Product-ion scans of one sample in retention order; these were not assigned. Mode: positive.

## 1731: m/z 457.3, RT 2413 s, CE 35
# Ion m/z,intensity
187.1,24.9
215.2,17.4
243.2,7.0
326.2,10.3
343.4,11.4
344.2,21.7
411.2,7.0
412.3,7.3
413.2,15.8
421.1,9.7
429.1,21.8
437.0,10.2
438.3,19.0
439.2,100.0

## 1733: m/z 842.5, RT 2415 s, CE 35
# Ion m/z,intensity
356.1,10.2
387.3,41.6
388.4,8.7
456.2,9.4
469.2,15.1
555.3,9.7
597.4,12.0
668.5,9.9
678.5,11.5
696.5,100.0
807.1,11.7
824.7,36.1
825.5,46.0
826.6,10.2

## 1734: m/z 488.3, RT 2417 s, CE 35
# Ion m/z,intensity
197.1,18.8
242.1,100.0
247.2,15.1
256.1,12.3
323.2,16.7
341.3,78.9
389.2,12.5
444.1,10.8
445.1,12.9
460.2,11.9
468.1,13.3
469.3,16.6
470.1,85.1
471.1,28.0

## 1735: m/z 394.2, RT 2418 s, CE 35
# Ion m/z,intensity
120.1,30.8
230.0,26.4
247.1,81.5
259.1,100.0
263.0,12.0
283.2,55.1
349.2,15.3
350.1,33.9
351.2,21.4
352.9,18.1
366.3,11.9
375.3,35.5
376.1,92.6
377.1,36.6

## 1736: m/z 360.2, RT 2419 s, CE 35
# Ion m/z,intensity
212.1,5.3
247.1,100.0
314.2,7.2
315.2,46.1
316.2,10.7
317.1,6.1
319.0,15.7
324.1,7.1
325.1,5.4
332.1,37.8
341.3,39.5
342.1,66.8
343.0,19.5
360.1,4.7

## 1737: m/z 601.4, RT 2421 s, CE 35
# Ion m/z,intensity
355.2,12.0
375.3,16.7
387.4,42.1
436.3,12.3
454.4,84.5
479.1,8.0
507.0,13.5
557.1,12.1
565.1,12.1
580.9,11.3
582.1,12.7
583.1,100.0
584.2,23.4
592.0,9.3

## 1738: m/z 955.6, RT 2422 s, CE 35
# Ion m/z,intensity
387.4,61.3
669.4,22.1
682.4,17.9
833.1,18.7
841.1,17.9
911.0,19.9
914.3,20.6
918.8,21.3
920.7,20.9
933.8,22.8
934.8,22.6
936.7,51.1
937.5,100.0
938.2,50.1

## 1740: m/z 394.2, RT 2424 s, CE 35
# Ion m/z,intensity
120.0,23.1
230.1,16.5
247.1,77.1
259.1,100.0
283.2,48.9
349.1,10.4
350.1,21.9
351.0,19.5
353.1,9.3
366.0,13.9
375.2,31.0
376.1,91.6
377.1,36.5
393.9,9.3

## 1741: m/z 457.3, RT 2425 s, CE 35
# Ion m/z,intensity
187.0,24.0
215.0,21.1
326.1,12.0
343.2,13.2
344.2,30.3
363.0,5.6
411.0,9.1
413.1,10.0
421.0,6.5
429.1,21.8
437.1,8.4
438.2,8.5
439.1,100.0
440.1,13.2

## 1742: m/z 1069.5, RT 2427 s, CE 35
# Ion m/z,intensity
669.5,39.8
940.5,13.9
954.7,10.6
980.7,7.0
997.5,22.8
998.7,15.7
1022.6,8.7
1023.5,7.4
1024.6,11.7
1025.5,62.5
1041.6,100.0
1050.6,24.5
1051.5,74.5
1052.6,14.5

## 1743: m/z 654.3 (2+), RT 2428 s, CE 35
# Ion m/z,intensity
540.1,14.9
540.8,16.8
607.9,17.6
610.0,23.0
617.9,28.7
626.3,20.1
631.4,22.2
632.2,41.5
634.1,22.5
635.5,47.8
636.2,100.0
637.0,46.5
644.4,27.0
645.0,26.1

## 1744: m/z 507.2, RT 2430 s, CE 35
# Ion m/z,intensity
243.2,9.9
265.0,6.3
360.1,12.6
365.0,6.1
394.2,19.7
413.0,6.0
462.2,6.7
463.0,12.3
471.2,6.3
479.0,31.2
487.0,5.6
488.3,17.0
489.1,100.0
490.1,10.5

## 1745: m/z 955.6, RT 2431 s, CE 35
# Ion m/z,intensity
387.3,48.4
670.5,13.8
682.4,13.2
700.4,12.2
840.8,15.9
919.1,17.4
920.4,15.5
927.5,18.1
932.9,14.3
934.5,13.5
936.8,59.3
937.6,100.0
938.6,46.4
940.2,18.4

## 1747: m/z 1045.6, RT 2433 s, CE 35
# Ion m/z,intensity
741.4,9.7
758.5,20.7
828.5,6.1
845.6,7.4
983.7,7.0
997.6,11.0
1001.6,34.4
1009.7,8.9
1010.6,11.7
1015.0,11.1
1015.7,34.8
1026.9,29.4
1027.7,100.0
1028.7,50.1

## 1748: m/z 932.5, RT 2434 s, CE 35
# Ion m/z,intensity
741.3,17.5
758.5,21.4
867.8,11.3
870.6,7.8
884.5,14.7
888.1,11.9
888.7,24.5
896.8,7.7
897.5,9.3
901.9,9.1
902.6,38.6
913.6,20.1
914.6,100.0
915.5,47.0

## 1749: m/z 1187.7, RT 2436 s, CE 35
# Ion m/z,intensity
758.5,12.4
812.6,11.0
926.5,14.8
1013.5,14.2
1031.6,25.4
1127.7,32.3
1139.7,9.8
1143.7,37.4
1151.7,13.0
1152.7,15.4
1157.6,34.9
1169.0,15.8
1169.8,100.0
1170.7,51.1

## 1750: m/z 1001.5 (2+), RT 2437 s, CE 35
# Ion m/z,intensity
758.5,35.3
829.6,80.0
830.2,38.2
845.5,33.3
932.6,73.5
933.6,30.5
944.4,100.0
983.4,24.7
984.3,34.2
1045.7,64.9
1046.7,28.1
1187.7,65.6
1188.7,32.7
1300.8,27.6

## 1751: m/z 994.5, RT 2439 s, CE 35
# Ion m/z,intensity
530.5,10.4
739.4,9.6
768.4,8.8
881.5,23.2
933.5,9.1
948.7,9.0
949.8,14.0
950.7,19.7
958.7,22.3
959.6,19.1
966.4,49.8
975.8,12.2
976.5,100.0
977.5,92.9

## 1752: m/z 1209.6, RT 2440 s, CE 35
# Ion m/z,intensity
745.5,3.1
1078.6,5.8
1108.6,8.1
1147.7,5.9
1148.6,7.6
1163.7,3.1
1165.1,16.3
1165.7,47.2
1173.8,9.3
1174.7,11.6
1181.6,14.5
1190.9,9.9
1191.6,100.0
1192.6,42.2

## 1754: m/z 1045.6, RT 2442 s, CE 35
# Ion m/z,intensity
521.2,5.8
698.5,5.8
741.6,11.6
758.3,17.9
983.7,6.5
997.6,11.8
1001.6,31.1
1009.1,6.0
1009.8,11.8
1010.7,10.7
1015.6,35.4
1027.0,28.3
1027.6,100.0
1028.5,41.1

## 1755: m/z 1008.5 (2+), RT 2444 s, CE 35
# Ion m/z,intensity
758.5,27.7
780.3,16.9
836.7,90.0
845.5,27.6
932.5,62.4
942.7,20.1
951.3,100.0
971.5,49.5
989.6,17.8
990.8,28.1
1045.6,56.2
1084.6,28.3
1201.7,62.6
1314.8,23.7

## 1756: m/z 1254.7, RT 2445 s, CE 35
# Ion m/z,intensity
586.2,4.4
620.2,3.8
636.2,4.7
699.3,6.3
749.4,18.2
767.3,10.8
861.8,3.4
862.4,15.6
880.5,12.5
1008.4,10.4
1089.7,28.1
1106.9,9.6
1107.7,100.0
1236.6,13.9

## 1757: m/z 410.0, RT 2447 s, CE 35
# Ion m/z,intensity
186.0,18.1
200.0,20.2
231.9,64.1
264.0,14.8
265.0,27.3
266.0,62.8
350.2,35.5
365.1,18.5
366.1,23.5
382.2,15.4
390.1,14.8
391.1,83.8
392.0,100.0
393.1,33.3

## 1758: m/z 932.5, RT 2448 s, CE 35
# Ion m/z,intensity
521.3,8.7
758.5,12.0
810.0,12.4
867.6,8.9
884.4,14.2
888.7,28.7
895.8,12.2
896.7,12.1
897.6,11.0
902.6,39.4
912.4,9.3
913.9,55.9
914.6,100.0
915.4,48.1

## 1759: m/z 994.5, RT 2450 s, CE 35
# Ion m/z,intensity
530.3,13.9
626.3,8.2
881.4,14.5
932.7,10.9
948.6,9.0
949.5,12.4
950.6,24.8
956.4,8.4
958.6,18.2
959.5,16.6
966.5,42.5
975.9,40.1
976.7,100.0
977.7,55.5

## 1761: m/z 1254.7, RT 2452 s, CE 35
# Ion m/z,intensity
552.3,4.1
636.2,3.8
699.2,5.8
749.3,16.3
767.4,9.9
862.4,20.4
880.6,8.8
1008.4,8.5
1079.7,3.4
1089.6,27.6
1107.6,100.0
1189.5,3.7
1235.7,5.8
1236.7,9.6

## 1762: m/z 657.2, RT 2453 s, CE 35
# Ion m/z,intensity
204.0,29.7
274.0,11.5
292.0,12.4
366.2,70.2
537.1,13.1
562.8,18.3
571.4,10.2
621.1,17.9
626.9,12.1
635.9,28.9
638.9,100.0
640.0,19.4
647.6,33.5
649.0,26.4

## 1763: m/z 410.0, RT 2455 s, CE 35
# Ion m/z,intensity
183.9,13.9
185.9,19.6
200.0,18.4
232.1,62.9
264.2,23.9
265.1,24.0
266.0,56.6
350.0,41.8
365.1,19.6
366.1,21.5
381.2,14.4
391.2,91.9
392.1,100.0
393.1,27.7

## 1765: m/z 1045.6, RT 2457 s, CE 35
# Ion m/z,intensity
741.6,6.2
758.6,17.7
845.7,7.1
922.8,6.2
997.8,8.5
1001.1,13.0
1001.8,22.1
1009.5,16.5
1010.5,12.6
1015.7,37.2
1026.1,6.8
1026.9,25.1
1027.6,100.0
1028.6,36.4

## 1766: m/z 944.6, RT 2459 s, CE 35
# Ion m/z,intensity
375.3,7.6
457.3,12.6
552.3,16.0
570.3,18.9
758.6,7.0
779.5,25.8
797.5,100.0
829.8,27.7
845.5,7.5
922.0,6.5
923.4,19.3
926.0,12.1
926.7,19.8
932.5,13.0

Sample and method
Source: Homo sapiens
Instrument: Thermo LTQ XL
Preparation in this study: Sweat pooled, frozen, lyophilized; SDS-PAGE in 2 gels (175 ug peptides or 2 ug protein), slices excised, in-gel digested, reversed-phase nanoLC-MS/MS (Easy-Spray PepMap) on LTQ XL.
Treatment: exercise on treadmill
Method: gel loaded with 175ug_Peptide
Material: sweat
Fraction: gel slice 5
Dataset: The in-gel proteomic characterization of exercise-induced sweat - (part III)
